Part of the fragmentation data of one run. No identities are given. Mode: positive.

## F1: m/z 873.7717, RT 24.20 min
# m/z;int
573.3984;3
574.4308;6
575.4713;17
576.4244;20
578.4442;3
599.4879;13
600.4534;21
602.4690;5
838.6535;9
855.6767;10
856.6172;100

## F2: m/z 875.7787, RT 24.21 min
# m/z;int
575.4315;5
576.4112;6
577.4498;16
578.4672;10
600.3984;7
601.4736;11
602.5432;8
840.6868;8
857.7023;4
858.6142;100

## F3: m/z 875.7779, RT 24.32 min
# m/z;int
575.4065;7
576.4292;12
577.4387;13
578.5012;10
579.3915;3
600.5068;6
601.4888;12
602.4320;15
840.5474;6
858.0845;5
858.6296;100

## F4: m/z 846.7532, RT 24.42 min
# m/z;int
261.0996;3
313.2492;5
547.4256;22
549.3876;53
551.3876;14
573.3962;100
575.4230;63
577.4322;14
601.4303;26
603.4512;4
811.6489;14
829.5639;57

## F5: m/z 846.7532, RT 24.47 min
# m/z;int
261.1739;4
313.3293;6
547.4046;20
549.3799;47
551.4251;17
573.4016;100
575.4200;57
577.5303;14
601.4547;22
603.4063;4
811.6103;12
829.5521;50

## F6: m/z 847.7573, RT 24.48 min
# m/z;int
261.1913;3
313.1243;7
314.1544;5
546.5374;4
547.3605;20
548.3759;23
549.4523;31
550.4362;49
551.4969;6
552.4690;16
573.4486;56
574.4769;100
575.5238;43
576.4265;68
577.5590;14
578.4918;16
601.4018;15
602.5010;26
603.3463;4
604.6528;3
812.3598;6
812.8730;9
830.5146;78

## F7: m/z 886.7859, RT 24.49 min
# m/z;int
433.7777;5
444.6788;8
475.3421;14
527.5953;4
547.6871;6
564.4631;15
583.7127;11
587.7310;69
588.9491;22
589.5856;57
598.9617;28
599.5364;46
600.5280;11
601.4105;85
604.7420;54
630.6203;21
744.1453;6
756.0387;9
758.1335;8
869.3478;87
869.9510;100

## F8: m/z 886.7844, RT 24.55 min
# m/z;int
265.1749;10
418.4482;7
528.5969;3
530.7124;8
573.5405;12
587.5965;23
589.6049;90
599.5309;38
601.5640;13
603.4866;10
615.2935;12
617.7207;6
621.5721;12
757.0291;25
775.6581;10
869.6880;100

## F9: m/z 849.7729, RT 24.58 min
# m/z;int
549.2744;7
550.3635;24
551.4789;14
552.5276;38
575.4349;34
576.4019;100
578.6469;35
604.7456;7
832.1998;8
832.8285;7

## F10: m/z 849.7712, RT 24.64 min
# m/z;int
549.3398;10
550.2956;23
551.3795;22
552.4304;30
575.3987;30
576.3831;100
577.3203;7
578.3975;26
604.6115;9
832.5958;15

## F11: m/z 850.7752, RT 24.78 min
# m/z;int
264.2435;5
314.2659;5
549.4813;6
550.4787;15
551.4592;64
552.5262;36
553.4993;29
575.5507;13
576.4886;83
577.4330;100
578.6452;7
579.1990;7
579.7435;12
832.4786;8
833.5406;20

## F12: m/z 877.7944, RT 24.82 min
# m/z;int
575.5833;8
576.3618;21
577.4724;52
578.5070;55
579.4941;38
580.3835;19
597.5566;8
601.4650;4
602.3743;19
603.4240;77
604.4678;54
606.4702;8
621.6443;7
842.2202;4
842.8651;12
860.5728;100
861.1216;4

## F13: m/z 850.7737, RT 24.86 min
# m/z;int
549.4501;5
550.3187;25
551.6091;13
552.4936;40
553.3085;13
575.0618;9
575.5866;10
576.4107;100
577.4083;87
578.3874;19
579.5154;32
581.5309;4
604.5707;3
815.7098;9
833.6552;21

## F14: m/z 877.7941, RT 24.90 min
# m/z;int
263.1382;3
575.5320;7
576.4050;23
577.3989;41
578.4994;66
579.4615;29
580.4564;31
601.6603;10
602.5361;26
603.4775;65
604.4837;56
606.5428;4
621.6518;3
842.6285;14
843.2433;3
859.1633;4
860.6111;100

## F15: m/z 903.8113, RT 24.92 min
# m/z;int
340.0966;3
601.5064;14
602.4637;42
603.4595;97
604.4352;88
605.4457;30
606.4091;27
621.3314;4
623.4751;4
631.6094;3
647.5192;6
868.6080;10
885.8067;5
886.6382;100

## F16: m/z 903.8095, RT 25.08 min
# m/z;int
264.2683;4
339.2849;4
340.2310;5
601.3127;13
602.4404;62
603.4767;100
604.4665;80
605.4415;36
606.5216;22
868.7393;12
885.9467;3
886.7625;92

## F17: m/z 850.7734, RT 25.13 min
# m/z;int
549.5833;5
550.4329;17
551.3643;20
552.5119;27
553.4556;33
575.4935;30
576.4219;85
577.4187;100
578.4378;10
579.5416;24
604.4695;3
815.6598;3
833.6114;19

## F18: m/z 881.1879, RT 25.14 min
# m/z;int
575.5291;21
576.4555;13
578.7273;4
597.5410;45
598.3968;95
599.6125;25
600.5366;100
601.3636;4
602.6192;32
604.8535;9
623.6566;54
624.5801;77
625.4545;3

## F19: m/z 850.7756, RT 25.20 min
# m/z;int
264.1899;6
314.1252;3
549.8169;5
550.6286;13
551.3964;33
552.4475;38
553.4760;25
575.4357;23
576.4142;72
577.4290;100
578.4204;15
579.4380;21
833.2440;9
833.8032;4

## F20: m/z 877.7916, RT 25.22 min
# m/z;int
262.1620;3
341.2580;4
575.3857;8
576.3981;32
577.4631;58
578.4186;49
579.4443;47
580.5449;26
601.5559;3
602.4079;43
603.4344;68
604.4394;83
606.2456;4
842.7200;15
859.5817;7
860.6788;100

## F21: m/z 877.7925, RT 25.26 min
# m/z;int
340.3987;3
375.3179;4
432.2638;4
533.6968;3
575.4435;11
576.4166;25
577.2915;51
578.4437;47
579.4674;41
580.5321;29
595.7895;8
602.4661;21
603.4697;65
604.4776;70
606.5013;8
633.6799;3
842.7427;17
860.6754;100

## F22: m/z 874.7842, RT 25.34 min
# m/z;int
575.4373;66
577.4685;60
601.4437;100
603.6010;5
839.6119;10
857.5712;73

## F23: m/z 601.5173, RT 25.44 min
# m/z;int
145.0848;7
147.1066;9
149.1100;23
151.0856;6
153.0850;5
159.0896;5
161.1035;18
163.1542;17
165.0882;8
171.1244;8
173.1258;8
175.1281;18
177.0993;17
185.0464;4
187.0687;5
189.0902;12
191.1294;5
203.0572;5
205.1196;5
213.1382;7
245.1794;33
247.2141;24
249.1998;8
263.1672;65
265.1957;81
283.2700;4
301.1945;12
319.2193;100
321.1781;13
335.2064;6
337.2266;19
339.2026;44
509.3508;17
527.3895;51
545.4128;38
583.5079;10

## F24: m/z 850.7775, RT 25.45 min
# m/z;int
550.6324;21
551.4231;14
552.4653;32
553.5372;54
575.5481;23
576.4456;51
577.4721;100
578.4451;10
607.6745;7
816.0652;5
833.5194;10

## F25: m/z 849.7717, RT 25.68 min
# m/z;int
549.4189;8
550.4474;15
551.4699;30
552.4545;39
575.4651;70
576.4465;100
577.5294;9
578.4708;13
832.5247;11

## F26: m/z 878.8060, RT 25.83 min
# m/z;int
576.3904;7
577.4926;40
578.4782;88
579.4625;100
580.5256;4
581.4561;5
603.5275;15
604.4695;57
605.4798;71
861.4910;38

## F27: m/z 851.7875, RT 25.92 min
# m/z;int
551.4168;20
552.4534;30
577.4978;52
578.4907;100
834.3824;7

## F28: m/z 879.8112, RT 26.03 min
# m/z;int
577.3719;23
578.4705;64
579.4648;100
580.4104;68
581.4214;4
582.6841;5
597.4949;5
603.5039;5
604.4991;27
605.4750;60
606.4960;63
844.5768;3
861.9641;5
862.7422;33

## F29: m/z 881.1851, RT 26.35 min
# m/z;int
238.8664;5
266.0251;4
541.3636;3
576.4792;3
577.0661;9
577.6075;14
578.5358;19
579.4064;21
580.5993;37
581.6122;17
582.6736;4
583.5479;5
592.6929;6
597.5024;11
598.7270;7
599.4828;98
600.6439;7
601.4735;5
603.4880;24
605.4726;14
606.6569;19
607.5512;15
624.4158;7
625.4120;100
863.0834;6
863.6251;20

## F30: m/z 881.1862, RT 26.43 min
# m/z;int
305.0471;5
575.3946;8
577.5034;21
578.4396;34
579.4739;30
580.5431;42
581.6036;22
582.6819;7
597.4249;35
598.5386;13
599.5108;100
600.5790;4
603.5198;37
605.5322;20
606.5095;40
607.4839;23
624.5470;10
625.4987;83
862.7882;6
863.5646;23

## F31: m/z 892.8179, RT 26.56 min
# m/z;int
525.1361;21
579.8540;28
590.3636;4
591.2305;31
592.4826;50
593.4277;100
604.1622;40
605.1608;42
617.6768;12
618.5551;27
619.4755;35
620.4141;14
634.4995;9
857.9624;97
875.8616;73

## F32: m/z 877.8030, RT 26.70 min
# m/z;int
575.4529;7
576.5479;11
577.4794;89
578.4471;100
579.4993;6
580.4625;8
603.4384;49
604.3987;72
859.3395;3
859.9073;4
860.5748;27

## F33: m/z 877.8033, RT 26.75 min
# m/z;int
575.4537;6
576.4939;13
577.4869;78
578.4570;100
579.4612;6
580.4142;9
603.4442;48
604.4085;73
859.5729;6
860.5912;32

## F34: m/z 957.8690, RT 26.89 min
# m/z;int
383.3137;3
599.3629;5
600.3221;6
601.7089;5
602.4086;32
630.5229;23
636.7339;4
657.5963;20
658.4320;27
658.9561;18
659.5646;14
660.4904;29
674.5934;3
800.7081;4
842.5533;6
922.7751;15
940.6862;100

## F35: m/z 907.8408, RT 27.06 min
# m/z;int
576.5158;6
577.3383;11
578.3923;22
579.6066;28
580.6277;13
603.3911;15
604.4851;19
605.4698;61
606.5263;100
607.4825;79
608.4681;80
609.4344;14
610.2676;4
610.8083;3
623.3427;14
625.5482;50
627.4150;7
631.4624;5
632.4201;12
633.3979;39
634.5018;21
635.5588;4
651.5488;8
872.8595;4
889.6098;4
890.6195;61

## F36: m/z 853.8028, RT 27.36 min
# m/z;int
551.4162;30
552.3959;51
579.4808;58
580.4374;100
597.4727;4

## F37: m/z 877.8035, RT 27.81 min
# m/z;int
321.1957;4
445.1747;3
575.4810;11
576.7679;5
577.4626;53
578.4432;100
579.7482;9
580.3489;11
595.3688;4
597.3934;10
599.4719;4
601.3358;3
603.4520;36
604.5500;81
621.4055;8
687.6435;5
860.5872;48

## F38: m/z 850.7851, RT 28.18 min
# m/z;int
494.3740;9
551.3203;38
576.4033;3
577.4327;100
724.6274;12

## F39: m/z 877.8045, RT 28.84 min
# m/z;int
575.5361;3
576.4307;7
577.4431;63
578.4925;100
580.4843;6
603.4274;43
604.4185;60
859.4333;3
860.5794;23

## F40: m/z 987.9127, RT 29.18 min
# m/z;int
576.4648;5
601.5754;7
602.5074;7
603.5929;8
604.6783;17
606.4666;3
632.5753;3
659.4302;7
685.6251;4
686.7043;3
687.5358;10
688.4940;21
690.2270;6
690.7424;7
705.5251;4
707.8362;11
713.7344;4
952.8142;6
970.7627;100

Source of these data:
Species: Mus musculus
Mass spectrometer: LTQ-FT Thermo Scientific
Study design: Lipid droplets were isolated from hepatocytes of mice that were fed normal chow, fasted, or fed a high-fat diet. Lipidomic profiles of triacylglycerols and phospholipids were compared to see how nutritional stress changes the lipid droplet lipidome.
Genotype: wild type
Method: phospholipid positive mode LC-MS, FT-ICR
Material: hepatocyte lipid droplets
Treatment: fasted, normal chow diet
Project: MetaboLights MTBLS26 - GNPS Lipidomic analysis of lipid droplets from murine hepatocytes reveals distinct signatures for nutritional stress.
Keywords: murine
Accession: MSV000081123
